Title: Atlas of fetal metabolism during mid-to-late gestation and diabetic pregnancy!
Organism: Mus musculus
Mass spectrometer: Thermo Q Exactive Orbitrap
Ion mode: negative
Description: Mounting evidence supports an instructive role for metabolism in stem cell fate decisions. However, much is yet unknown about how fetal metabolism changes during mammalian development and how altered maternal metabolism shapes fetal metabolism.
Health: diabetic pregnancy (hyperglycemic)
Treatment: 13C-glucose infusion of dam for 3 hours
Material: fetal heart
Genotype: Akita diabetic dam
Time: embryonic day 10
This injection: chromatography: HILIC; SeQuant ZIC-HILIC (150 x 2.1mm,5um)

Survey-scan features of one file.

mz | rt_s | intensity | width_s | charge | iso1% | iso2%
171.0055 | 436 | 1.1e6 | 22 | 1 | 3 | -
130.0610 | 436 | 1.1e6 | 13 | 1 | 5 | -
181.9652 | 436 | 6.1e5 | 13 | - | - | -
155.0088 | 436 | 5.1e5 | 22 | - | - | -
381.1101 | 439 | 5.7e5 | 16 | - | - | -
197.8073 | 439 | 4.9e5 | 19 | - | - | -
159.0653 | 439 | 4.9e5 | 25 | 1 | 9 | -
130.0499 | 439 | 4.3e5 | 22 | - | - | -
205.0347 | 439 | 4.1e5 | 25 | 1 | 14 | -
88.0392 | 442 | 4.0e6 | 19 | 1 | 4 | 2
179.0553 | 442 | 8.7e5 | 29 | 1 | 15 | 7
367.1047 | 442 | 8.1e5 | 25 | 1 | 27 | 18
79.9557 | 442 | 4.3e5 | 10 | - | - | -
124.0011 | 446 | 9.6e5 | 22 | - | - | -
113.0232 | 446 | 5.4e5 | 29 | 1 | 13 | 7
304.0707 | 449 | 4.0e6 | 22 | 1 | 16 | 4
124.0423 | 449 | 7.9e5 | 16 | - | - | -
310.0908 | 449 | 5.3e5 | 22 | - | - | -
123.9871 | 449 | 3.9e5 | 28 | - | - | -
124.0062 | 452 | 1.4e8 | 28 | 1 | 0 | 4
249.0218 | 452 | 1.2e7 | 28 | 1 | 4 | 8
125.0095 | 452 | 3.0e6 | 28 | - | - | -
125.0056 | 452 | 9.6e5 | 28 | - | - | -
79.9556 | 452 | 8.6e5 | 19 | - | - | -
874.0952 | 452 | 4.1e5 | 22 | 1 | 42 | 34
499.0510 | 455 | 1.6e6 | 28 | 1 | 12 | 18
123.9692 | 455 | 8.7e5 | 19 | - | - | -
624.0656 | 455 | 7.9e5 | 25 | 1 | 17 | 22
124.0100 | 455 | 6.1e5 | 28 | 1 | 12 | 5
749.0803 | 455 | 5.9e5 | 22 | 1 | 22 | 27
288.0758 | 455 | 4.4e5 | 25 | 1 | 16 | -
125.0032 | 455 | 4.2e5 | 25 | - | - | -
145.0608 | 458 | 1.1e7 | 25 | 1 | 7 | 3
346.0555 | 458 | 4.0e6 | 19 | 1 | 12 | 3
108.0113 | 458 | 2.4e6 | 25 | - | - | -
471.0699 | 458 | 7.4e5 | 19 | 1 | 16 | -
123.9915 | 458 | 7.4e5 | 22 | - | - | -
124.0438 | 458 | 5.0e5 | 16 | - | - | -
270.0765 | 458 | 4.0e5 | 22 | 1 | 10 | -
662.1015 | 461 | 2.4e6 | 22 | 1 | 26 | 8
124.0218 | 461 | 4.9e5 | 13 | - | - | -
165.0184 | 464 | 1.2e7 | 22 | 1 | 8 | 1
131.0450 | 464 | 2.9e6 | 25 | 1 | 4 | -
466.1231 | 467 | 1.4e6 | 19 | 1 | 16 | 2
341.1086 | 467 | 9.7e5 | 22 | 1 | 13 | 3
94.9794 | 470 | 2.3e6 | 142 | - | - | -
154.0611 | 470 | 1.4e6 | 60 | 1 | 6 | -
271.0040 | 470 | 1.3e6 | 44 | 1 | 4 | -
218.0664 | 470 | 9.4e5 | 22 | 1 | 15 | 9
297.9724 | 470 | 7.2e5 | 19 | - | - | -
146.0446 | 474 | 8.6e6 | 13 | - | - | -
431.0908 | 474 | 4.7e5 | 16 | - | - | -
188.0556 | 477 | 1.6e6 | 19 | 1 | 8 | 2
231.0618 | 477 | 1.1e6 | 19 | 1 | 10 | 3
145.0496 | 477 | 4.6e5 | 22 | - | - | -
263.0091 | 477 | 4.3e5 | 19 | 1 | 4 | -
306.0764 | 480 | 1.8e6 | 22 | - | - | -
286.0602 | 480 | 1.1e6 | 22 | 1 | 16 | 9
261.0727 | 480 | 1.0e6 | 15 | 1 | 14 | 6
161.0446 | 480 | 8.6e5 | 50 | 1 | 7 | -
307.0732 | 480 | 4.5e5 | 12 | - | - | -
96.9684 | 483 | 5.2e6 | 12 | - | - | -
214.0480 | 483 | 2.0e6 | 19 | 1 | 5 | -
104.0341 | 483 | 1.4e6 | 22 | 1 | 5 | -
315.0807 | 483 | 4.5e5 | 22 | 1 | 32 | 22
146.0447 | 486 | 6.9e7 | 18 | 1 | 15 | 9
128.0342 | 486 | 2.6e6 | 22 | 1 | 13 | 8
102.0548 | 486 | 1.5e6 | 18 | - | - | -
329.1118 | 486 | 1.4e6 | 18 | 1 | 21 | 10
166.0283 | 486 | 3.9e5 | 22 | - | - | -
244.0589 | 489 | 1.1e7 | 22 | 1 | 6 | 1
182.0580 | 489 | 2.3e6 | 22 | 1 | 5 | -
110.9841 | 489 | 1.1e6 | 18 | - | - | -
78.9578 | 489 | 6.8e5 | 18 | - | - | -
146.0267 | 489 | 5.4e5 | 15 | - | - | -
146.0651 | 489 | 5.2e5 | 15 | - | - | -
122.9841 | 489 | 5.1e5 | 22 | - | - | -
156.0291 | 489 | 4.1e5 | 22 | 1 | 7 | -
132.0291 | 492 | 2.8e7 | 12 | - | - | -
134.0460 | 492 | 4.1e5 | 25 | 1 | 8 | -
174.0399 | 495 | 2.3e7 | 22 | 1 | 9 | 2
147.0288 | 495 | 1.0e6 | 12 | - | - | -
130.0499 | 495 | 4.2e5 | 22 | 1 | 9 | 70
160.0606 | 498 | 1.9e6 | 19 | 1 | 7 | -
115.0025 | 498 | 6.5e5 | 25 | 1 | 11 | -
132.0291 | 501 | 3.7e7 | 13 | 1 | 15 | 6
88.0392 | 501 | 5.6e5 | 22 | 1 | 8 | -
315.0959 | 501 | 5.1e5 | 16 | 1 | 22 | -
287.0497 | 504 | 6.4e5 | 16 | 1 | 31 | 15
131.0339 | 504 | 6.1e5 | 22 | 1 | 6 | -
171.0055 | 511 | 1.1e6 | 19 | 1 | 8 | -
80.9734 | 511 | 6.7e5 | 19 | - | - | -
191.0190 | 514 | 8.3e6 | 28 | 1 | 7 | 1
147.0289 | 514 | 5.5e6 | 38 | - | - | -
129.0182 | 514 | 3.4e6 | 32 | 1 | 5 | 1
87.0075 | 514 | 4.4e5 | 35 | 1 | 3 | -
209.0298 | 517 | 3.7e6 | 28 | - | - | -
401.0570 | 517 | 1.3e6 | 22 | 1 | 14 | 4
383.0467 | 517 | 7.3e5 | 19 | 1 | 13 | 4
419.0678 | 520 | 1.0e6 | 19 | 1 | 14 | 51
323.0284 | 520 | 6.4e5 | 19 | 1 | 16 | 6
210.0281 | 523 | 6.7e6 | 19 | 1 | 4 | 1
606.0740 | 523 | 5.5e6 | 19 | 1 | 26 | 13
361.0178 | 523 | 1.6e6 | 16 | 1 | 14 | 6
379.0282 | 523 | 1.2e6 | 16 | 1 | 13 | 6
78.9578 | 523 | 7.0e5 | 19 | - | - | -
302.5335 | 523 | 6.6e5 | 19 | 2 | 25 | -
426.0221 | 523 | 6.3e5 | 23 | 1 | 12 | 5
192.0173 | 523 | 5.2e5 | 16 | - | - | -
232.0101 | 523 | 4.0e5 | 19 | - | - | -
117.0182 | 527 | 2.7e6 | 20 | 1 | 5 | 1
168.9899 | 527 | 1.7e6 | 20 | 1 | 7 | -
145.0132 | 537 | 4.0e6 | 13 | 1 | 12 | 4
281.0309 | 537 | 1.7e6 | 13 | - | - | -
101.0232 | 537 | 9.4e5 | 17 | 1 | 14 | -
166.0137 | 537 | 8.0e5 | 42 | 1 | 6 | -
303.0128 | 537 | 4.9e5 | 13 | - | - | -
140.0107 | 540 | 1.2e7 | 20 | 1 | 2 | 1
161.0082 | 540 | 1.0e6 | 17 | 1 | 5 | 4
237.9884 | 543 | 1.4e6 | 17 | - | - | -
307.0071 | 543 | 3.9e5 | 14 | - | - | -
103.0024 | 547 | 1.0e6 | 17 | 1 | 3 | -
531.9188 | 547 | 4.1e5 | 13 | - | - | -
194.9960 | 547 | 4.1e5 | 20 | - | - | -
179.0553 | 550 | 4.5e5 | 23 | 1 | 10 | -
96.9683 | 553 | 5.1e7 | 20 | 1 | 0 | 1
194.9458 | 553 | 4.2e7 | 24 | 1 | 0 | 2
292.9235 | 553 | 2.5e7 | 24 | 1 | 0 | 3
176.9351 | 553 | 9.7e6 | 20 | - | - | -
390.9002 | 553 | 5.2e6 | 24 | 1 | 1 | 4
78.9578 | 553 | 4.7e6 | 24 | - | - | -
512.8221 | 553 | 3.2e6 | 24 | 1 | 5 | 4
610.7992 | 553 | 1.6e6 | 24 | 1 | 6 | 7
488.8768 | 553 | 1.3e6 | 20 | - | - | -
414.8457 | 553 | 8.8e5 | 27 | 1 | 6 | 8
586.8537 | 553 | 4.4e5 | 17 | - | - | -
158.9244 | 553 | 3.9e5 | 20 | - | - | -
182.9960 | 557 | 6.9e5 | 20 | - | - | -
133.0131 | 560 | 1.6e7 | 21 | 1 | 16 | 7
445.0528 | 560 | 7.1e5 | 17 | 1 | 16 | -
200.9856 | 560 | 4.9e5 | 20 | 1 | 8 | -
230.9908 | 560 | 4.7e5 | 20 | 1 | 15 | 9
115.0025 | 564 | 1.3e6 | 21 | 1 | 11 | 6
412.8820 | 564 | 1.1e6 | 34 | - | - | -
259.0224 | 564 | 1.0e6 | 27 | 1 | 17 | 9
168.9898 | 564 | 9.9e5 | 21 | 1 | 9 | -
266.9677 | 564 | 7.9e5 | 17 | 1 | 8 | 6
334.8795 | 564 | 6.3e5 | 44 | 1 | 5 | -
356.9992 | 564 | 5.5e5 | 27 | 1 | 17 | -
510.8598 | 564 | 4.6e5 | 34 | - | - | -
165.0184 | 567 | 4.8e6 | 20 | 1 | 9 | 1
314.9053 | 567 | 5.9e5 | 47 | - | - | -
254.9132 | 574 | 6.6e5 | 55 | - | - | -
304.9914 | 574 | 6.2e5 | 24 | 1 | 7 | -
135.0288 | 577 | 7.0e6 | 34 | 1 | 4 | 1
207.0141 | 577 | 6.2e6 | 24 | 1 | 6 | 1
565.0473 | 577 | 2.5e6 | 17 | 1 | 32 | 20
216.9279 | 577 | 4.4e5 | 75 | - | - | -
314.0187 | 577 | 4.0e5 | 20 | 1 | 7 | -
568.0573 | 577 | 3.9e5 | 17 | 1 | 34 | 23
152.9854 | 580 | 2.3e6 | 20 | 1 | 3 | 4
183.0038 | 580 | 4.9e5 | 20 | 1 | 6 | -
139.0138 | 580 | 4.6e5 | 24 | 1 | 6 | -
181.0136 | 580 | 3.8e5 | 20 | 1 | 7 | -
195.9915 | 584 | 7.7e5 | 20 | 1 | 4 | 4
505.9880 | 587 | 8.6e5 | 24 | 1 | 14 | 5
362.0508 | 587 | 3.9e5 | 20 | 1 | 16 | 8
94.9794 | 591 | 1.5e6 | 105 | - | - | -
259.0224 | 594 | 2.6e6 | 17 | 1 | 15 | 9
356.9993 | 594 | 8.3e5 | 17 | 1 | 17 | 10
303.0834 | 601 | 6.8e5 | 17 | 1 | 11 | -
401.0602 | 601 | 4.8e5 | 17 | 1 | 13 | -
174.9461 | 604 | 5.0e5 | 48 | - | - | -
289.0679 | 611 | 8.1e5 | 14 | 1 | 10 | -
88.9868 | 611 | 3.8e5 | 10 | - | - | -
88.9867 | 625 | 1.6e7 | 13 | 1 | 2 | 1
611.1443 | 625 | 5.6e6 | 17 | 1 | 25 | 9
305.0688 | 625 | 1.1e6 | 20 | 2 | 23 | -
210.9717 | 625 | 8.0e5 | 17 | - | - | -
200.9647 | 625 | 8.0e5 | 13 | - | - | -
200.9857 | 625 | 7.9e5 | 27 | 1 | 7 | 5
633.1269 | 625 | 5.1e5 | 17 | 1 | 24 | 8
709.1175 | 625 | 4.5e5 | 23 | 1 | 25 | 15
110.9688 | 625 | 4.0e5 | 17 | - | - | -
186.9642 | 628 | 1.2e6 | 20 | 1 | 3 | -
166.9742 | 628 | 1.0e6 | 16 | 1 | 8 | -
288.9497 | 628 | 8.8e5 | 17 | - | - | -
88.9868 | 632 | 1.3e7 | 30 | 1 | 3 | 1
264.9425 | 632 | 6.6e5 | 13 | - | - | -
138.9696 | 635 | 2.0e6 | 17 | 1 | 2 | -
194.9268 | 638 | 2.2e7 | 17 | 1 | 0 | 9
96.9589 | 638 | 1.4e7 | 13 | - | - | -
216.9090 | 638 | 1.7e6 | 17 | - | - | -
98.9547 | 638 | 7.6e5 | 17 | - | - | -
314.8767 | 638 | 5.1e5 | 17 | - | - | -
118.9409 | 641 | 4.6e5 | 30 | - | - | -
173.0083 | 645 | 2.6e6 | 17 | 1 | 15 | 7
194.9359 | 645 | 4.5e5 | 30 | - | - | -
129.0182 | 648 | 7.4e5 | 17 | 1 | 15 | 4
174.9366 | 648 | 3.9e5 | 23 | - | - | -
191.0191 | 652 | 7.8e5 | 21 | 1 | 12 | 4
96.9684 | 655 | 1.5e6 | 42 | - | - | -
209.0087 | 655 | 5.6e5 | 14 | 1 | 9 | -
94.9794 | 659 | 1.5e6 | 25 | - | - | -
175.0240 | 659 | 8.7e5 | 18 | 1 | 6 | -
172.9572 | 666 | 4.2e5 | 74 | - | - | -
117.0183 | 680 | 8.3e5 | 18 | 1 | 4 | -
579.0268 | 698 | 8.1e5 | 18 | 1 | 26 | 14
94.9794 | 719 | 1.3e6 | 68 | - | - | -
145.0973 | 723 | 1.9e6 | 20 | 1 | 6 | -
116.9274 | 729 | 4.0e5 | 86 | - | - | -
209.0087 | 746 | 8.9e5 | 20 | 1 | 9 | 2
112.0029 | 746 | 4.4e5 | 17 | 1 | 4 | -
173.1036 | 753 | 2.5e6 | 27 | 1 | 6 | -
94.9794 | 788 | 1.2e6 | 22 | - | - | -
94.9794 | 809 | 1.2e6 | 18 | - | - | -
100.9845 | 817 | 4.4e5 | 250 | - | - | -
100.9844 | 835 | 4.5e5 | 22 | - | - | -
238.8916 | 838 | 7.0e5 | 28 | - | - | -
318.8580 | 848 | 5.5e5 | 24 | - | - | -
94.9794 | 856 | 1.3e6 | 46 | - | - | -
166.0535 | 876 | 1.0e6 | 334 | - | - | -
172.9572 | 883 | 4.0e5 | 116 | - | - | -
100.9844 | 922 | 1.8e6 | 35 | - | - | -
94.9794 | 935 | 1.4e6 | 122 | - | - | -
738.7559 | 938 | 3.8e5 | 29 | - | - | -
100.9573 | 945 | 4.0e5 | 29 | - | - | -
82.9733 | 948 | 5.7e5 | 13 | - | - | -
122.9613 | 948 | 4.2e5 | 19 | - | - | -
100.9844 | 951 | 4.8e7 | 25 | 1 | 1 | 1
559.8139 | 951 | 7.8e5 | 32 | - | - | -
632.7916 | 951 | 4.9e5 | 32 | - | - | -
228.9315 | 955 | 7.7e7 | 26 | 1 | 2 | 1
294.9034 | 955 | 4.1e7 | 22 | 1 | 3 | 1
334.8961 | 955 | 3.4e7 | 22 | 1 | 4 | 2
400.8676 | 955 | 3.2e7 | 19 | 1 | 5 | 2
206.9494 | 955 | 2.7e7 | 29 | 1 | 2 | 1
166.9565 | 955 | 2.6e7 | 29 | 1 | 2 | 1
162.9591 | 955 | 1.9e7 | 29 | 1 | 1 | 1
312.9141 | 955 | 1.3e7 | 22 | 1 | 3 | 2
440.8601 | 955 | 9.8e6 | 19 | 1 | 6 | 3
347.8855 | 955 | 9.5e6 | 19 | 1 | 6 | -
171.9595 | 955 | 7.7e6 | 22 | 1 | 2 | -
367.8817 | 955 | 7.4e6 | 19 | 1 | 6 | -
272.9217 | 955 | 6.8e6 | 26 | 1 | 4 | 2
506.8315 | 955 | 6.1e6 | 19 | 1 | 7 | 3
612.7959 | 955 | 5.1e6 | 19 | 1 | 6 | 4
277.9246 | 955 | 3.6e6 | 19 | 1 | 4 | -
546.8242 | 955 | 2.6e6 | 19 | 1 | 7 | -
824.7249 | 955 | 2.2e6 | 19 | 1 | 8 | 5
484.8499 | 955 | 2.1e6 | 19 | 1 | 8 | -
268.9244 | 955 | 2.1e6 | 22 | - | - | -
378.8857 | 955 | 2.0e6 | 22 | 1 | 4 | -
237.9319 | 955 | 1.8e6 | 22 | - | - | -
96.9870 | 955 | 1.7e6 | 29 | - | - | -
246.9422 | 955 | 1.4e6 | 26 | - | - | -
718.7605 | 955 | 1.2e6 | 29 | 1 | 14 | -
80.0105 | 955 | 1.1e6 | 39 | - | - | -
314.8997 | 955 | 1.1e6 | 19 | - | - | -
253.9270 | 955 | 1.1e6 | 22 | - | - | -
343.8961 | 955 | 1.0e6 | 19 | - | - | -
187.9546 | 955 | 1.0e6 | 22 | - | - | -
356.9039 | 955 | 1.0e6 | 22 | - | - | -
122.9814 | 955 | 9.8e5 | 29 | - | - | -
930.6892 | 955 | 9.7e5 | 29 | 1 | 11 | -
348.3873 | 955 | 9.4e5 | 15 | 2 | 57 | -
293.9197 | 955 | 8.7e5 | 19 | - | - | -
665.7782 | 955 | 8.0e5 | 32 | 1 | 9 | -
401.3695 | 955 | 7.5e5 | 15 | - | - | -
579.8096 | 955 | 7.4e5 | 32 | 1 | 11 | -
359.8914 | 955 | 7.0e5 | 19 | - | - | -
368.3834 | 955 | 7.0e5 | 19 | 2 | 69 | -
122.9527 | 955 | 6.9e5 | 26 | - | - | -
165.9724 | 955 | 6.5e5 | 22 | - | - | -
188.9125 | 955 | 6.0e5 | 22 | - | - | -
122.9711 | 955 | 5.5e5 | 29 | - | - | -
188.9474 | 955 | 5.3e5 | 29 | - | - | -
685.7731 | 955 | 5.1e5 | 32 | - | - | -
100.9742 | 955 | 4.8e5 | 25 | - | - | -
652.7888 | 955 | 4.6e5 | 19 | - | - | -
453.8495 | 955 | 4.4e5 | 19 | - | - | -
399.8836 | 955 | 4.1e5 | 19 | - | - | -
188.9314 | 955 | 3.9e5 | 22 | - | - | -
526.8274 | 955 | 3.8e5 | 19 | - | - | -
188.9385 | 958 | 8.6e7 | 29 | 1 | 2 | 1
122.9664 | 958 | 8.1e7 | 29 | 1 | 1 | 1
140.9770 | 958 | 2.4e7 | 29 | 1 | 1 | 1
184.9671 | 958 | 2.2e7 | 29 | 1 | 2 | 2
144.9744 | 958 | 8.7e6 | 39 | 1 | 2 | 2
145.9824 | 958 | 2.3e6 | 29 | - | - | -
100.0004 | 958 | 7.9e5 | 32 | - | - | -
228.8918 | 958 | 6.9e5 | 19 | - | - | -
100.9728 | 958 | 6.8e5 | 29 | - | - | -
147.9617 | 958 | 6.3e5 | 26 | - | - | -
100.9939 | 958 | 6.1e5 | 16 | - | - | -
228.9197 | 958 | 4.7e5 | 26 | - | - | -
256.9267 | 958 | 3.8e5 | 22 | - | - | -
122.9299 | 961 | 4.7e5 | 26 | - | - | -
100.9844 | 964 | 4.9e7 | 26 | - | - | -
456.8341 | 964 | 1.7e6 | 19 | - | - | -
408.8547 | 964 | 1.4e6 | 16 | 1 | 10 | -
355.8726 | 964 | 1.4e6 | 16 | 1 | 9 | -
522.8056 | 964 | 1.3e6 | 19 | - | - | -
375.8688 | 964 | 1.1e6 | 16 | - | - | -
628.7700 | 964 | 1.0e6 | 13 | - | - | -
562.7981 | 964 | 6.6e5 | 19 | - | - | -
500.8240 | 964 | 6.2e5 | 19 | - | - | -
840.6983 | 964 | 6.0e5 | 16 | - | - | -
123.0022 | 964 | 5.7e5 | 13 | - | - | -
189.0082 | 964 | 4.6e5 | 13 | - | - | -
310.8775 | 967 | 8.7e6 | 20 | 1 | 4 | 6
350.8699 | 967 | 5.4e6 | 20 | 1 | 4 | 7
416.8416 | 967 | 5.1e6 | 16 | 1 | 6 | 6
363.8596 | 967 | 5.7e5 | 16 | - | - | -
328.8878 | 967 | 5.5e5 | 20 | - | - | -
394.8598 | 967 | 5.3e5 | 20 | - | - | -
372.8777 | 967 | 4.9e5 | 23 | - | - | -
293.8988 | 967 | 4.4e5 | 20 | - | - | -
204.9127 | 970 | 2.4e7 | 27 | 1 | 2 | 6
244.9055 | 970 | 1.3e7 | 23 | 1 | 2 | 7
288.8956 | 970 | 2.0e6 | 23 | 1 | 3 | 8
222.9233 | 970 | 9.3e5 | 27 | - | - | -
472.8079 | 970 | 6.4e5 | 23 | - | - | -
538.7796 | 970 | 5.1e5 | 20 | - | - | -
516.7975 | 970 | 3.9e5 | 17 | - | - | -
138.9404 | 974 | 1.7e7 | 24 | 1 | 1 | 7
182.9306 | 974 | 8.7e6 | 27 | 1 | 2 | 7
260.8797 | 974 | 4.0e6 | 20 | 1 | 2 | 14
200.9412 | 974 | 3.6e6 | 27 | 1 | 2 | 8
326.8513 | 974 | 3.0e6 | 24 | 1 | 4 | 14
156.9511 | 974 | 2.5e6 | 27 | - | - | -
366.8437 | 974 | 1.8e6 | 24 | - | - | -
432.8154 | 974 | 1.8e6 | 24 | - | - | -
304.8695 | 974 | 1.3e6 | 20 | - | - | -
187.9336 | 974 | 7.0e5 | 27 | - | - | -
178.9332 | 974 | 5.4e5 | 27 | - | - | -
161.9565 | 974 | 3.9e5 | 30 | - | - | -
116.9584 | 977 | 1.7e7 | 24 | 1 | 1 | 7
220.8868 | 977 | 6.8e6 | 20 | 1 | 2 | 13
160.9484 | 977 | 5.6e6 | 24 | 1 | 2 | 7
72.9685 | 977 | 4.0e6 | 27 | - | - | -
198.9046 | 977 | 2.1e6 | 24 | - | - | -
154.9144 | 977 | 1.4e6 | 24 | - | - | -
139.9744 | 977 | 1.1e6 | 27 | - | - | -
95.9845 | 977 | 9.5e5 | 27 | - | - | -
342.8251 | 977 | 9.0e5 | 20 | - | - | -
236.8608 | 977 | 7.4e5 | 17 | - | - | -
448.7894 | 977 | 7.2e5 | 24 | 1 | 7 | 18
276.8536 | 977 | 6.3e5 | 17 | - | - | -
382.8178 | 977 | 6.3e5 | 20 | - | - | -
320.8432 | 977 | 4.7e5 | 17 | - | - | -
282.8876 | 977 | 4.3e5 | 20 | - | - | -
94.9794 | 1012 | 1.5e6 | 42 | - | - | -
94.9918 | 1012 | 4.4e5 | 18 | - | - | -
94.9918 | 1027 | 5.1e5 | 14 | - | - | -
94.9919 | 1056 | 6.0e5 | 37 | - | - | -
94.9796 | 1059 | 1.2e6 | 26 | - | - | -
166.0535 | 1063 | 9.0e5 | 79 | - | - | -
100.9845 | 1100 | 6.6e5 | 157 | - | - | -
94.9794 | 1154 | 1.2e6 | 83 | - | - | -
94.9919 | 1168 | 7.1e5 | 130 | - | - | -
94.9919 | 1204 | 7.3e5 | 14 | - | - | -
100.9845 | 1260 | 5.4e5 | 17 | - | - | -
100.9845 | 1274 | 5.5e5 | 97 | - | - | -
94.9918 | 1281 | 7.3e5 | 66 | - | - | -
250.9477 | 1281 | 3.9e5 | 326 | - | - | -
156.9422 | 1361 | 3.8e5 | 333 | - | - | -
94.9794 | 1364 | 1.6e6 | 97 | - | - | -
283.2644 | 1371 | 1.0e6 | 27 | 1 | 21 | 2
311.1688 | 1371 | 4.9e5 | 23 | 1 | 18 | 5
325.1842 | 1371 | 4.1e5 | 23 | 1 | 20 | 5
94.9794 | 1378 | 2.1e6 | 13 | - | - | -
172.9571 | 1378 | 9.4e5 | 30 | - | - | -
94.9794 | 1409 | 2.2e6 | 42 | - | - | -
166.0535 | 1423 | 2.2e6 | 199 | - | - | -
101.0596 | 1437 | 4.3e5 | 26 | - | - | -
101.0596 | 1499 | 4.5e5 | 55 | - | - | -
101.0596 | 1521 | 4.5e5 | 25 | - | - | -
101.0596 | 1560 | 4.5e5 | 32 | - | - | -
101.0596 | 1593 | 4.4e5 | 39 | - | - | -
101.0596 | 1635 | 4.4e5 | 24 | - | - | -
101.0596 | 1657 | 4.5e5 | 24 | - | - | -
